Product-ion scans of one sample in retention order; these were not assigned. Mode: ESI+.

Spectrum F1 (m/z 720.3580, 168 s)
126.0551 162
183.1496 1000
211.1444 382
240.0983 501
253.1187 176
258.1089 323
297.1925 90
327.1669 283
355.1618 755
374.2084 95
423.2236 184
440.2512 329
463.2562 130
468.2463 143

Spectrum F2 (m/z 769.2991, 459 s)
123.0418 48
123.0805 44
133.0863 47
145.0972 43
311.2333 39
413.0675 788
414.0697 89
415.0830 70
431.0768 39
441.0625 164
445.0571 35
459.0730 1000
460.0759 111
769.2985 250

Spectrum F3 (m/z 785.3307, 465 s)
145.0973 27
171.0766 33
353.2803 63
387.0517 252
388.0546 24
415.0467 47
433.0572 1000
434.0601 116
785.3301 113

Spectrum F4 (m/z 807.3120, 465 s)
123.0807 22
356.0448 15
357.2514 35
359.2679 44
366.0283 14
375.2624 169
393.2737 29
410.0423 14
411.0497 24
438.0361 16
455.0394 599
456.0430 72
496.0667 19
807.3126 1000

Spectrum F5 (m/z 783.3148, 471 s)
127.0868 31
145.0974 43
325.2493 34
413.0675 753
414.0704 92
415.0830 67
441.0625 140
442.0660 21
459.0730 1000
460.0760 139
638.2408 36
765.3036 21
783.3148 259

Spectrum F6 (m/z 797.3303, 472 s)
145.0974 41
339.2649 39
413.0676 701
414.0707 94
415.0833 48
431.0782 27
433.0576 27
441.0625 147
442.0660 25
459.0731 1000
460.0763 137
797.3298 154

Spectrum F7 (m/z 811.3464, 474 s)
145.0974 29
171.0767 24
379.2962 36
387.0518 257
388.0550 23
415.0468 43
433.0574 1000
434.0604 97
811.3462 110

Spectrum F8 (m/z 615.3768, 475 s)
111.1170 42
123.0805 30
129.1024 540
155.0818 1000
156.0853 30
169.1339 22
209.1903 73
233.0923 86
261.0872 53
279.0980 636
280.1017 34
319.2750 158
337.2855 881
338.2888 109

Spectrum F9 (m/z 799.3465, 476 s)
145.0974 27
171.0767 29
367.2961 60
387.0518 248
388.0547 25
415.0469 45
433.0573 1000
434.0602 112
799.3463 109

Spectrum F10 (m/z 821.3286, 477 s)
356.0430 12
366.0282 12
371.2676 37
373.2827 26
389.2781 157
390.2820 23
407.2889 28
409.0335 16
411.0480 21
438.0366 13
455.0394 560
456.0426 59
496.0662 12
821.3279 1000

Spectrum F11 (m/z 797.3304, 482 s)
127.0867 26
145.0974 32
339.2647 34
413.0676 760
414.0706 87
415.0830 62
431.0783 25
441.0625 138
442.0661 21
459.0731 1000
460.0759 137
652.2566 41
779.3199 22
797.3306 254

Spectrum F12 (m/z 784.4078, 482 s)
145.0974 32
171.0767 32
358.0985 144
381.3119 70
386.0935 22
404.1042 1000
405.1073 90
784.4085 288

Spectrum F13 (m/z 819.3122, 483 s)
345.2517 66
361.2468 39
363.2617 14
378.0278 13
394.0462 24
407.0309 12
419.0536 22
420.0617 14
436.0573 15
464.0525 14
481.0551 160
482.0578 21
729.2932 16
819.3127 1000

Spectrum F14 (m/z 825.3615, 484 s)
145.0972 26
171.0766 27
387.0520 240
388.0541 25
393.3123 33
415.0471 46
433.0574 1000
434.0601 115
565.5203 60
825.3608 109

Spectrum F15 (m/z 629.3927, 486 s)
111.1170 47
123.0419 75
129.1024 677
155.0818 1000
156.0854 45
223.2066 79
233.0925 121
261.0875 51
265.0823 91
279.0981 578
333.2906 179
351.3013 951
352.3050 119
365.3163 69

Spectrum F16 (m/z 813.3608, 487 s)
145.0973 23
171.0766 29
381.3118 55
387.0517 248
388.0549 23
415.0467 44
433.0573 1000
434.0601 102
813.3616 116

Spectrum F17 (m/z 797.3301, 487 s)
123.0805 27
145.0974 40
339.2654 51
404.1040 28
413.0675 823
414.0703 82
415.0835 79
441.0628 142
442.0673 30
459.0729 1000
460.0761 134
652.2567 26
779.3168 30
797.3299 231

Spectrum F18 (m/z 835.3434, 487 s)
356.0432 13
366.0279 15
385.2830 36
387.2988 33
403.2936 173
404.2968 21
411.0494 19
421.3042 26
438.0364 15
455.0393 548
456.0423 55
496.0666 13
817.3333 14
835.3440 1000

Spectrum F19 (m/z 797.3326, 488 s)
145.0973 46
339.2652 30
399.0520 34
404.1039 44
413.0676 723
414.0702 92
415.0827 60
441.0627 180
445.0572 44
459.0730 1000
460.0766 149
652.2547 44
779.3166 36
797.3296 245

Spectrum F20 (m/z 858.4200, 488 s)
381.3118 57
387.0515 211
415.0468 62
433.0573 1000
434.0598 89
813.3619 363
814.3643 103

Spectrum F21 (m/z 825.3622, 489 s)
145.0973 26
171.0763 22
387.0518 275
388.0548 23
393.3113 38
413.0677 131
415.0470 48
433.0574 1000
434.0603 100
441.0622 34
459.0731 177
460.0746 27
565.5195 41
825.3618 182

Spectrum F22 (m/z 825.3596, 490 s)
100.0758 31
145.0974 33
387.0517 244
388.0546 23
393.3115 31
413.0673 137
415.0475 41
433.0574 1000
434.0604 94
441.0630 39
459.0730 172
460.0760 21
565.5211 47
825.3611 163

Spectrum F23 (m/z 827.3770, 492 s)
145.0973 31
387.0518 232
388.0552 24
395.3278 47
415.0470 44
433.0574 1000
434.0601 105
447.0731 53
827.3775 119

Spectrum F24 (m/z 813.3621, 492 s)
145.0974 23
171.0767 30
381.3117 47
387.0518 238
388.0544 23
415.0467 47
433.0574 1000
434.0603 105
813.3618 116

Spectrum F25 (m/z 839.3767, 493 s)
145.0974 24
171.0767 25
387.0518 240
388.0547 23
407.3270 46
415.0477 36
433.0574 1000
434.0603 111
579.5360 34
839.3771 114

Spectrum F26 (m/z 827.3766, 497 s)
145.0974 23
171.0768 24
387.0518 219
395.3276 50
415.0469 39
433.0575 1000
434.0603 101
827.3774 114

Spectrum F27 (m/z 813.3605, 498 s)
145.0975 23
171.0767 30
381.3123 55
387.0519 285
388.0557 32
415.0465 49
433.0574 1000
434.0605 122
813.3611 128

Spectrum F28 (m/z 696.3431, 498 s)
123.0418 27
123.0806 22
393.0872 26
525.1808 306
526.1847 34
554.4871 84
555.4904 30
581.2439 1000
582.2469 181
637.3068 291
638.3085 62

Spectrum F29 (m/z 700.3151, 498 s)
123.0419 27
164.0087 21
659.2885 1000
660.2922 207
700.3149 149

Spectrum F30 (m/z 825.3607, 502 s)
127.0870 23
145.0973 26
367.2960 36
413.0676 686
414.0705 80
415.0833 45
441.0628 146
442.0660 21
459.0731 1000
460.0761 128
680.2886 28
807.3524 28
825.3616 285

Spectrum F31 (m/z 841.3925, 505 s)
171.0769 26
387.0519 224
409.3435 48
415.0472 38
433.0576 1000
434.0606 101
841.3934 111

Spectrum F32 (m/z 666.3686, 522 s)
123.0806 23
215.1430 52
223.0522 29
241.1958 30
271.2056 65
279.1144 69
335.1770 103
433.1553 29
453.1226 93
509.1859 367
510.1900 39
565.2490 86
621.3116 1000
622.3156 210

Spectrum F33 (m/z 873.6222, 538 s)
315.1572 35
441.2982 839
442.3012 119
455.3137 1000
456.3171 129
482.3239 29
496.3408 39

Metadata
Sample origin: Streptomyces sp.
Mass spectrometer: Q Exactive
Study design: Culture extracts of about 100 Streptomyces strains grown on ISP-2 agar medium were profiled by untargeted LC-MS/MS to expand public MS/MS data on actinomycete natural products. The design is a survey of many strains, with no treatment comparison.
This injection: material: culture extract; method: C18 reversed phase, positive mode DDA, Q Exactive; time: 14 days; medium: ISP-2 agar; extract: methanol
Project: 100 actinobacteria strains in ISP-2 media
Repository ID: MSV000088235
